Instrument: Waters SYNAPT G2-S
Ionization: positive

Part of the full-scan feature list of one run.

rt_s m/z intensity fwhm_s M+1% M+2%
475 233.1877 5.1e3 6 - -
475 338.1273 5.0e3 9 27 -
475 307.2236 4.9e3 9 - -
475 648.2848 4.5e3 6 79 -
475 229.1044 3.9e3 8 - -
475 675.2935 3.5e3 8 - -
475 287.0937 3.4e3 9 21 -
475 313.1618 3.3e3 9 - -
475 81.0328 2.8e3 6 - -
475 643.3088 2.8e3 6 - -
475 630.1925 2.1e3 8 30 -
475 444.1095 2.1e3 6 - -
475 109.0277 1.8e3 11 - -
475 119.0850 1.7e3 8 - -
475 693.2202 1.5e3 8 23 45
475 211.0946 1.4e3 8 - -
475 326.2376 1.3e3 8 - -
477 675.2565 1.9e5 9 29 13
477 654.3273 9.0e4 6 30 8
477 247.1155 5.3e4 6 12 2
477 181.0843 2.5e4 8 11 1
477 271.1151 1.7e4 8 14 -
477 85.0641 1.3e4 6 - -
477 983.4080 1.2e4 6 - -
477 127.0378 6.1e3 9 - -
477 97.0276 4.9e3 6 - -
477 57.0694 3.3e3 8 - -
477 1000.8780 2.8e3 6 - -
477 668.2576 1.3e3 6 - -
483 701.2920 1.9e3 16 - -
486 509.2675 6.7e3 9 - -
486 325.2334 1.7e3 13 - -
486 186.1838 1.7e3 9 - -
492 518.3193 7.9e3 9 - -
492 181.1212 2.8e3 7 - -
494 337.1015 1.7e4 7 - -
495 293.2079 1.6e3 6 - -
495 275.1979 1.4e3 9 - -
497 699.3502 6.5e3 7 34 -
497 353.2656 4.7e3 7 27 -
